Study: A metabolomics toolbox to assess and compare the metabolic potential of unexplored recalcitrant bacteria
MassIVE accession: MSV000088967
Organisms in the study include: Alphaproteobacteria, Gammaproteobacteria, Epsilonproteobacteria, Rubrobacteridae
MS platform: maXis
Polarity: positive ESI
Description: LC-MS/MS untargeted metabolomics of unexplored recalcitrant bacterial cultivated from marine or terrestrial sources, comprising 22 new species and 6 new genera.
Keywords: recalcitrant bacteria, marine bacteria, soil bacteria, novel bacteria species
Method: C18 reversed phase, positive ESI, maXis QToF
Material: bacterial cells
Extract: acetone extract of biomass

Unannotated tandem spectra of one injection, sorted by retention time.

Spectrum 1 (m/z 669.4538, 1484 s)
```text
307.264=2
309.280=2
310.283=1
669.456=100
```

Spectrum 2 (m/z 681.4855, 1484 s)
```text
647.441=16
647.944=16
648.445=9
678.460=2
678.962=96
679.464=64
679.965=24
681.485=100
```

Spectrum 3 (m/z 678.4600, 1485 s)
```text
281.248=1
283.264=1
307.266=1
309.278=1
647.441=4
647.943=2
675.987=2
676.487=1
678.460=100
```

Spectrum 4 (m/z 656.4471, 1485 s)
```text
81.070=1
283.263=2
307.264=1
653.972=2
654.464=2
656.447=100
```

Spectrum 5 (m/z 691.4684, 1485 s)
```text
307.264=2
308.268=1
309.280=3
310.284=1
691.469=100
```

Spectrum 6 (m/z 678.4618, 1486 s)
```text
281.248=1
283.263=1
307.263=1
308.268=1
309.280=1
647.444=2
647.944=1
675.983=2
676.486=1
678.461=100
```

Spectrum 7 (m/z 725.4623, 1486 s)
```text
691.468=100
691.970=84
692.471=37
692.972=13
693.474=3
723.495=5
```

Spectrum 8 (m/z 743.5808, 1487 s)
```text
226.952=3
678.462=6
678.962=3
691.469=12
691.970=10
692.472=5
741.522=7
742.025=7
743.580=100
```

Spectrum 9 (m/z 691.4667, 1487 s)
```text
307.264=3
308.267=1
309.280=4
310.283=1
691.469=100
```

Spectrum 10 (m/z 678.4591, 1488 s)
```text
283.264=1
307.265=1
309.280=1
675.987=2
676.482=1
678.461=100
```

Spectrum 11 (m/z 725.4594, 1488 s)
```text
691.468=100
691.969=80
692.471=34
692.974=12
693.475=3
723.498=2
```

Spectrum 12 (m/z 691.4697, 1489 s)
```text
81.070=1
307.264=3
308.268=1
309.280=4
310.284=1
691.469=100
```

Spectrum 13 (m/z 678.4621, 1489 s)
```text
283.264=2
284.268=1
307.264=2
309.280=1
675.988=2
676.487=1
678.461=100
```

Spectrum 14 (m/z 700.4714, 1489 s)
```text
90.977=1
226.952=2
281.249=2
309.279=2
310.284=1
362.928=1
664.437=1
669.456=7
669.959=3
670.460=1
698.000=6
698.501=3
700.473=100
```

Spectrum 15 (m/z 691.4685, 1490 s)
```text
307.264=3
308.267=1
309.280=4
310.283=1
691.468=100
```

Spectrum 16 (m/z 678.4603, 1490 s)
```text
283.264=3
284.266=1
307.264=2
309.278=1
675.985=1
676.480=1
678.460=100
```

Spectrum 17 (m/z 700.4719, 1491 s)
```text
90.977=1
226.952=1
281.249=2
309.280=2
362.928=1
664.439=1
664.941=1
669.456=5
669.959=3
698.001=3
698.499=2
700.473=100
```

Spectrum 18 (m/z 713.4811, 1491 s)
```text
307.264=2
308.268=1
309.279=2
678.461=4
678.963=3
679.463=1
713.482=100
```

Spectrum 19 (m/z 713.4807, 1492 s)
```text
307.265=2
308.268=1
309.280=3
310.284=1
678.461=3
678.964=2
679.464=1
713.482=100
```

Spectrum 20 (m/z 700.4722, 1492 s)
```text
90.977=1
226.952=1
281.247=1
309.279=2
362.927=1
664.438=1
664.940=1
669.456=5
669.958=3
697.999=4
698.503=2
700.474=100
```

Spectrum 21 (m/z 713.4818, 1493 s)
```text
307.264=3
308.268=1
309.280=4
310.284=1
713.483=100
```

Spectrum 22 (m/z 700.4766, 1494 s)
```text
90.977=1
226.951=2
283.264=1
309.279=2
362.927=1
664.438=2
664.939=1
669.456=3
669.959=2
697.998=4
698.501=3
700.474=100
```

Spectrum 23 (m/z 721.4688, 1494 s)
```text
309.280=3
687.466=2
687.964=2
691.469=12
691.972=2
719.510=12
721.469=100
```

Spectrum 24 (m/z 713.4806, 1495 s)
```text
81.070=1
307.264=3
308.268=1
309.280=4
310.283=1
713.481=100
```

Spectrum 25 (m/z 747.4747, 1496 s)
```text
713.482=100
713.984=85
714.485=38
714.987=12
715.487=3
745.507=3
```

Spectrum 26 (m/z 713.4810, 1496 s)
```text
307.264=3
308.268=1
309.279=4
310.283=1
713.481=100
```

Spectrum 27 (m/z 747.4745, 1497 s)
```text
713.483=100
713.985=88
714.486=37
714.987=12
715.488=3
745.508=2
```

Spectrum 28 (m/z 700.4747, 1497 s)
```text
90.977=2
226.953=3
283.264=2
307.264=2
309.278=1
362.928=2
430.915=1
664.436=1
664.938=1
669.454=1
697.999=3
698.501=2
700.474=100
```

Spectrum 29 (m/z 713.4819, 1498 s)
```text
307.264=4
308.267=1
309.280=4
310.284=1
713.482=100
```

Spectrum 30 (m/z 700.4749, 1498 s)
```text
90.977=2
226.952=3
283.264=3
284.267=1
307.265=2
309.280=1
362.927=1
430.915=1
664.436=1
664.938=1
669.455=1
697.999=4
698.500=3
700.474=100
```

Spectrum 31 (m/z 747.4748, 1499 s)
```text
713.483=100
713.985=80
714.485=37
714.988=12
715.490=2
745.508=3
```

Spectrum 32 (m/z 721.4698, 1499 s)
```text
281.248=4
309.279=5
310.284=2
691.469=6
691.969=1
719.509=8
721.469=100
```

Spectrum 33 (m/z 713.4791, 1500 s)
```text
307.264=4
308.267=1
309.280=5
310.283=1
713.482=100
```

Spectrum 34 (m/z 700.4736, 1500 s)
```text
90.977=2
158.965=1
226.951=3
283.264=2
284.269=1
294.940=1
307.264=1
308.266=1
362.927=2
430.915=1
664.439=1
664.937=1
669.456=1
697.999=4
698.500=3
700.474=100
```

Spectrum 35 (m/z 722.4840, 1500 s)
```text
281.248=3
309.278=2
691.468=9
691.971=5
692.473=1
720.011=6
720.510=4
722.484=100
```

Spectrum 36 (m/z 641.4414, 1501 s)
```text
283.264=3
609.443=2
639.452=3
639.550=2
641.442=100
```

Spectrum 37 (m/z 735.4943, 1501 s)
```text
307.264=2
309.280=2
700.474=6
700.975=5
701.477=2
735.495=100
```

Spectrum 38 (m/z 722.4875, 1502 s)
```text
281.249=1
309.279=3
691.471=6
691.968=4
692.474=2
720.013=5
720.514=4
722.486=100
```

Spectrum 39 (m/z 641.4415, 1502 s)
```text
283.264=3
639.406=2
639.455=2
639.548=2
641.443=100
```

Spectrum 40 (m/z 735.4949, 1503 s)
```text
307.264=3
308.267=1
309.280=3
310.284=1
700.475=1
700.972=1
733.507=1
735.495=100
```

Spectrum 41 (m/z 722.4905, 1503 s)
```text
281.249=2
309.280=2
691.467=3
720.013=7
720.511=4
722.487=100
```

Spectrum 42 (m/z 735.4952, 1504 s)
```text
307.264=3
308.268=1
309.280=5
310.283=1
735.496=100
```

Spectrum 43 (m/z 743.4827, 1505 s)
```text
226.952=3
265.963=4
309.278=3
709.475=2
713.480=10
713.984=3
741.521=10
743.482=100
```

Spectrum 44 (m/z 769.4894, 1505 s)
```text
90.977=6
158.965=2
226.952=7
362.928=5
430.914=3
735.495=100
735.997=87
736.498=38
736.999=13
737.500=4
```

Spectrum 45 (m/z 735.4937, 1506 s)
```text
95.086=1
307.264=4
308.267=1
309.279=5
310.283=1
733.517=1
735.495=100
```

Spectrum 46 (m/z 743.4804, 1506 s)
```text
90.977=2
226.951=1
265.963=2
307.265=2
309.279=3
401.938=1
713.482=5
713.984=2
741.523=8
743.483=100
```

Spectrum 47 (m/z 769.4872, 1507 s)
```text
90.977=4
226.952=4
362.927=5
430.915=3
735.496=100
735.997=84
736.499=41
737.001=15
737.502=4
```

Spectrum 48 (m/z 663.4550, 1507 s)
```text
256.963=3
660.981=3
661.479=3
663.457=100
```

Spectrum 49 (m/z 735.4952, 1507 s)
```text
95.086=1
307.264=4
308.268=1
309.280=5
310.283=1
735.496=100
```

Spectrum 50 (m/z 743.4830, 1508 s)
```text
90.977=1
226.952=2
265.962=2
307.266=2
309.281=3
713.481=6
713.984=1
741.523=8
743.483=100
```

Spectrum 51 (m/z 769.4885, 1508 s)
```text
90.976=5
226.952=5
362.928=4
430.915=4
735.495=100
735.997=85
736.499=39
737.001=16
737.501=4
```
